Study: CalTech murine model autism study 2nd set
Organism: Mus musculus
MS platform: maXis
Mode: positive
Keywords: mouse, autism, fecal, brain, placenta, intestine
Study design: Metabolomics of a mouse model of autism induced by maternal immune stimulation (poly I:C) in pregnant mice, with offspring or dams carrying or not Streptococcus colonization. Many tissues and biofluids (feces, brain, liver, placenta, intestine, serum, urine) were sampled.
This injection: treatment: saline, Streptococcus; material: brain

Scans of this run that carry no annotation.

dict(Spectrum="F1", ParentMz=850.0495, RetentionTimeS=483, peaks=[(184.0759,22),(245.9453,15),(438.0756,9),(504.2982,11),(504.3488,13),(675.9711,13),(807.9980,100),(809.0029,27),(847.5345,11),(850.0490,22)])

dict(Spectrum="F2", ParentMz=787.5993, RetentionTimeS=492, peaks=[(86.0967,2),(125.0014,4),(184.0752,100),(185.0776,11),(186.0797,3),(603.5315,3),(605.5532,5),(783.5727,10),(784.5781,7),(787.6062,7)])

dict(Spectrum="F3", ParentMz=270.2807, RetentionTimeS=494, peaks=[(85.1049,10),(137.0487,5),(148.0894,7),(270.2838,100)])

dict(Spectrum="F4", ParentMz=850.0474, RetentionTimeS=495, peaks=[(184.0749,29),(305.9809,11),(431.9345,11),(478.3260,17),(509.0704,10),(563.9738,10),(808.0028,100),(809.0109,31),(846.4982,11),(850.0477,32)])

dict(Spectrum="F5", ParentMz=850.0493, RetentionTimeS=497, peaks=[(165.1289,15),(184.0754,16),(221.0632,14),(305.9813,24),(319.9259,15),(655.9734,16),(675.9758,19),(808.0026,100),(809.0018,24),(850.0557,20)])

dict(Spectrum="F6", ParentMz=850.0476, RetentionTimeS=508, peaks=[(173.1329,8),(184.0752,31),(186.9891,8),(248.9170,9),(453.1416,9),(577.5174,8),(583.9700,8),(675.9900,13),(808.0006,100),(850.0395,35)])

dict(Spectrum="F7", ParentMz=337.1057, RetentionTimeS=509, peaks=[(125.0891,9),(133.9804,9),(139.1510,9),(201.0060,6),(238.9019,7),(291.1367,8),(295.0275,6),(300.1203,7),(335.2390,9),(337.1064,100)])

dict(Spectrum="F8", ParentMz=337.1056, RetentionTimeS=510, peaks=[(203.0039,8),(312.8351,11),(334.2721,6),(337.1091,100)])

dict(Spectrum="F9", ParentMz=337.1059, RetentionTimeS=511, peaks=[(199.0475,14),(200.8688,12),(284.8576,8),(313.8660,10),(323.6700,10),(331.9229,8),(335.1704,13),(335.2157,8),(335.2824,10),(337.1092,100)])

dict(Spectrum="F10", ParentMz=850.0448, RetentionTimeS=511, peaks=[(131.0877,10),(184.0746,28),(185.1336,14),(217.1420,10),(231.0718,10),(269.2311,10),(305.9764,10),(790.0260,10),(808.0023,100),(850.0342,17)])

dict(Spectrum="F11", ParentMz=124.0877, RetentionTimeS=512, peaks=[(88.0237,11),(124.0880,100)])

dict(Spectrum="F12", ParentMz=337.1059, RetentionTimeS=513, peaks=[(90.9736,11),(132.9867,13),(162.9090,11),(169.1610,13),(221.1204,10),(222.8982,9),(314.9217,9),(319.2503,8),(335.2187,17),(337.1059,100)])

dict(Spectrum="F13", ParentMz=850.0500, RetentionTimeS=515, peaks=[(86.0995,12),(184.0793,19),(259.1744,10),(651.5339,17),(675.9686,13),(782.5631,11),(808.0034,100),(809.0116,11),(847.6849,15),(850.0510,69)])

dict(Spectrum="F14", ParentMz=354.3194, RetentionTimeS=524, peaks=[(81.0718,11),(97.0365,11),(193.9867,12),(236.0862,12),(307.2615,11),(313.3047,18),(321.2829,12),(331.3047,68),(331.8396,14),(354.3215,100)])

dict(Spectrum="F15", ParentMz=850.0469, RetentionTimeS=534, peaks=[(184.0777,22),(246.9129,12),(305.9815,66),(322.0846,12),(544.9614,13),(675.9757,15),(807.9936,100),(809.0047,19),(847.0333,12),(850.0476,49)])

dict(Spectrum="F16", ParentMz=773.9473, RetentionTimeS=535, peaks=[(144.0694,27),(184.0761,58),(186.0795,35),(204.0906,60),(264.2720,55),(366.1401,68),(385.2759,100),(386.2779,47),(389.3118,59),(548.5458,28)])

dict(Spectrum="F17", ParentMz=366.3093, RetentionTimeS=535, peaks=[(85.0974,3),(124.9996,11),(184.0757,100),(185.0789,5),(264.2717,55),(265.2740,21),(342.7150,5),(357.3032,18),(357.8047,3),(358.3040,11)])

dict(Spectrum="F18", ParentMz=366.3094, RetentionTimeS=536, peaks=[(86.0956,5),(124.1126,4),(124.9992,8),(184.0516,10),(184.0751,100),(264.2707,66),(265.2747,18),(356.2926,5),(357.3078,20),(357.8007,6)])

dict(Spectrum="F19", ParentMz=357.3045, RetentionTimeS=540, peaks=[(184.0321,8),(184.0761,100),(264.2755,64),(265.2792,9),(284.2742,8),(284.2895,10),(328.2873,6),(351.8393,10),(355.2840,9),(357.3048,22)])

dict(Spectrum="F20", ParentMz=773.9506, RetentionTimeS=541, peaks=[(184.0747,75),(186.0797,36),(204.0892,100),(264.2719,78),(265.2747,33),(274.0961,39),(366.1418,84),(385.2736,86),(389.3048,50),(548.5433,41)])

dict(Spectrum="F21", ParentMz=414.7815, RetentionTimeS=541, peaks=[(184.0736,100),(294.1603,28),(385.2687,23),(386.2375,17),(386.2575,20),(394.2721,25),(395.2632,16),(403.2684,69),(403.7782,59),(404.2759,31)])

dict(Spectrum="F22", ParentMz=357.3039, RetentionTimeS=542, peaks=[(87.1028,6),(117.9615,6),(143.0095,5),(184.0406,5),(184.0756,100),(264.2689,48),(265.2773,20),(355.1872,7),(355.2512,5),(355.2855,19)])

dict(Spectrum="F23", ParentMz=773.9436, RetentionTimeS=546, peaks=[(126.0561,39),(184.0765,55),(186.0783,50),(204.0898,50),(264.2695,100),(274.0946,35),(292.1072,43),(366.1405,54),(385.2759,60),(548.5508,38)])

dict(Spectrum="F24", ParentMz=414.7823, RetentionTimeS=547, peaks=[(184.0764,100),(258.0062,21),(331.1872,12),(386.2646,16),(392.7715,20),(394.7812,11),(401.7709,13),(403.2737,92),(403.7766,20),(404.2720,52)])

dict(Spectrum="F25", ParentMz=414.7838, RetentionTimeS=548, peaks=[(184.0728,85),(264.2744,22),(385.2626,33),(394.2792,36),(395.2619,22),(401.7771,18),(403.2705,100),(403.7784,50),(404.2760,33),(404.7868,22)])

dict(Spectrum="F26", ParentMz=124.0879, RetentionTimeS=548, peaks=[(123.0570,100),(123.1010,6),(123.9189,10),(123.9576,9),(124.0891,26)])

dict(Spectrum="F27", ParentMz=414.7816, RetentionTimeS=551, peaks=[(184.0739,50),(385.7639,14),(393.2683,12),(394.2729,18),(395.2708,12),(403.2781,100),(403.7753,38),(404.2693,27),(404.7723,17),(413.2724,30)])

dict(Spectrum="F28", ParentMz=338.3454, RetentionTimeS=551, peaks=[(83.0880,15),(93.0723,9),(100.0784,8),(152.1521,8),(195.1701,12),(247.2455,9),(254.2534,13),(296.3345,9),(310.1141,9),(338.3434,100)])

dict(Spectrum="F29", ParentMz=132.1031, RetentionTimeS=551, peaks=[(86.0973,98),(88.0081,65),(98.0128,63),(101.0148,53),(106.0178,40),(107.0074,62),(111.0201,83),(112.0214,47),(120.0251,53),(132.0994,100)])

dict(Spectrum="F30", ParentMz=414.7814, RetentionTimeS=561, peaks=[(184.0749,100),(385.2631,26),(394.2726,44),(394.7746,28),(403.2750,62),(403.7808,37),(404.2728,44),(404.7768,22),(405.2751,17),(412.4821,15)])

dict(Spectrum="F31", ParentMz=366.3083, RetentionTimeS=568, peaks=[(86.0961,5),(125.0010,10),(184.0744,100),(264.2710,55),(265.2766,13),(267.2807,4),(284.2957,5),(285.3012,4),(357.3057,23),(357.8047,10)])

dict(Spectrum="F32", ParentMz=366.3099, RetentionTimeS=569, peaks=[(125.0000,11),(184.0449,4),(184.0754,100),(185.0789,10),(264.2699,58),(265.2770,14),(357.3035,20),(357.8040,16),(358.3130,4),(364.3105,3)])

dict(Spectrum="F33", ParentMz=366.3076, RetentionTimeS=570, peaks=[(95.0846,3),(124.9992,9),(184.0752,100),(185.0729,3),(264.2706,52),(265.2746,6),(267.2687,3),(357.3039,18),(357.8008,6),(358.3048,4)])

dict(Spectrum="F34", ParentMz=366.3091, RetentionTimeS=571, peaks=[(86.1005,3),(125.0004,5),(184.0350,3),(184.0742,100),(264.2351,3),(264.2717,67),(265.2699,9),(284.2972,8),(357.3010,18),(358.3078,5)])

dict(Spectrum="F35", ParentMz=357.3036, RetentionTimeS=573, peaks=[(125.0004,10),(184.0758,100),(264.0266,8),(264.2726,81),(265.2713,15),(284.2971,16),(338.3455,11),(355.3028,11),(355.3791,12),(357.3004,35)])

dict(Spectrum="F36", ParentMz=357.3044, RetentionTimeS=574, peaks=[(113.0282,13),(133.9573,6),(172.0906,7),(184.0754,100),(253.9899,7),(264.1983,8),(264.2761,30),(338.3412,8),(355.2892,32),(357.3087,20)])

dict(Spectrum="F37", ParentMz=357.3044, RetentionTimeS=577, peaks=[(81.0674,10),(82.9191,12),(184.0741,85),(185.0787,25),(194.1904,13),(264.2702,100),(265.2768,14),(310.3089,22),(355.2433,12),(357.3036,59)])

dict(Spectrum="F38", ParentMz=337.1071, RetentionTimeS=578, peaks=[(80.9472,11),(88.0773,11),(179.0656,8),(184.0725,10),(291.1307,8),(296.0293,8),(325.0454,11),(337.1092,100)])

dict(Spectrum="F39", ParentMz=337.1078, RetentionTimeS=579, peaks=[(157.1261,8),(214.0825,8),(228.0579,8),(240.2350,9),(279.1905,9),(289.2996,12),(297.0298,8),(313.8536,9),(335.2284,19),(337.1080,100)])

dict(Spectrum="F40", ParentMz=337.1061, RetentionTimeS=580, peaks=[(83.0886,7),(111.0828,10),(183.1058,17),(249.9087,6),(335.1742,7),(335.2250,13),(337.1080,100)])

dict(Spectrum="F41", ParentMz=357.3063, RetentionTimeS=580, peaks=[(125.0071,12),(184.0775,79),(186.0757,10),(199.0437,10),(262.2581,9),(264.2691,100),(265.2757,10),(267.1902,11),(328.8147,12),(333.9813,9)])

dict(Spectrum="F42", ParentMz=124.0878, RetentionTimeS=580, peaks=[(80.0496,7),(96.0442,7),(124.0893,100)])

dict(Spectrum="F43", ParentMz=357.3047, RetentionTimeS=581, peaks=[(85.1011,12),(125.0001,13),(184.0748,100),(185.0773,25),(264.2718,70),(265.2732,36),(310.3200,12),(347.9769,14),(355.2837,40),(357.3046,17)])

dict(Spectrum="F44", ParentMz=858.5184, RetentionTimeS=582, peaks=[(95.0850,14),(120.9696,16),(184.0730,31),(207.9994,100),(599.5022,25),(651.5389,14),(673.5237,15),(854.5037,17),(855.5100,12),(858.5309,59)])

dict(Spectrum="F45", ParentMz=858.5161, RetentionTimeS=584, peaks=[(184.0733,18),(207.0545,7),(207.9996,100),(264.2710,11),(599.5015,18),(651.5294,10),(673.5232,12),(674.5219,9),(854.5179,10),(856.4796,7)])

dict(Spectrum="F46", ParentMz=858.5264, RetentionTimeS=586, peaks=[(184.0779,25),(207.9993,71),(264.2655,19),(599.5038,36),(600.5090,17),(651.5407,16),(652.5390,18),(673.5268,24),(771.5068,15),(858.5207,100)])

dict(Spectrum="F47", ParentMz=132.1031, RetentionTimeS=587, peaks=[(86.0945,86),(87.1042,23),(88.0041,22),(89.0025,66),(97.0101,44),(109.0193,62),(111.0221,100),(115.9639,71),(121.9662,26),(132.1009,85)])

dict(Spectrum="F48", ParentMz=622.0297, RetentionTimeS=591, peaks=[(311.9456,4),(331.9490,4),(336.9605,3),(393.9678,7),(449.2805,3),(540.0071,9),(558.0092,8),(619.3683,13),(620.3882,4),(622.0295,100)])

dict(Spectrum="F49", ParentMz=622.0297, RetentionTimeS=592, peaks=[(229.9189,5),(247.9347,7),(340.8112,5),(350.9500,4),(455.9818,5),(476.0008,4),(540.0032,7),(619.3738,13),(620.3738,7),(622.0305,100)])

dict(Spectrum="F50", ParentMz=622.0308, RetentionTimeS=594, peaks=[(233.1742,7),(243.9465,7),(247.9323,13),(270.9871,7),(393.9763,6),(477.9921,8),(540.0041,11),(558.0239,6),(619.3676,21),(622.0303,100)])

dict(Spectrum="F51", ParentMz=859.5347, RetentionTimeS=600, peaks=[(184.0725,42),(207.9999,100),(441.2998,32),(442.3090,16),(599.5086,45),(600.5079,34),(652.5327,18),(673.5249,25),(674.5172,17),(859.5273,61)])

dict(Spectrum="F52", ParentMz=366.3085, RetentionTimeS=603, peaks=[(85.0994,5),(86.0960,7),(95.0859,7),(98.9872,6),(184.0737,100),(185.0775,11),(264.2702,72),(321.1763,5),(347.2116,6),(357.3012,19)])

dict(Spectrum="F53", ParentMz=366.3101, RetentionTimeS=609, peaks=[(125.0000,42),(126.0021,10),(184.0760,100),(185.0825,11),(249.2572,7),(263.2534,7),(264.2707,56),(265.2745,16),(357.3076,26),(358.3085,15)])

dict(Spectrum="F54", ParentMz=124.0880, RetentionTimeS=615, peaks=[(115.9694,5),(124.0883,100)])

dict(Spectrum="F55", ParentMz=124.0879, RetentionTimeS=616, peaks=[(115.9636,10),(124.0880,100)])

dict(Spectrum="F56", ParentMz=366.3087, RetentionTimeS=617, peaks=[(109.1036,20),(147.1160,14),(161.1371,23),(184.0740,100),(185.0788,15),(264.2688,39),(271.2914,12),(325.2905,14),(357.3023,52),(357.7782,12)])

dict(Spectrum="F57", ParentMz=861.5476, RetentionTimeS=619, peaks=[(163.1135,33),(207.9986,100),(415.1747,48),(471.2392,46),(527.3025,38),(599.5023,100),(600.5070,36),(693.3659,51),(749.4291,36),(858.5270,83)])

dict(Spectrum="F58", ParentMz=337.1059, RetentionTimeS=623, peaks=[(100.0758,6),(135.0035,6),(215.0738,6),(277.1472,7),(279.0203,6),(335.1253,6),(335.2128,7),(335.2410,7),(337.1060,100)])

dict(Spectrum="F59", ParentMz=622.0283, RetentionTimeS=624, peaks=[(269.9379,8),(280.0199,4),(331.9502,6),(475.9907,5),(477.9904,9),(540.0020,5),(558.0088,6),(619.1415,4),(619.3589,11),(622.0308,100)])

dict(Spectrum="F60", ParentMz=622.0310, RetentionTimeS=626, peaks=[(87.0446,6),(176.9604,5),(200.0725,4),(331.9558,8),(393.8902,4),(393.9710,6),(540.0059,8),(619.3627,17),(620.4587,4),(622.0328,100)])
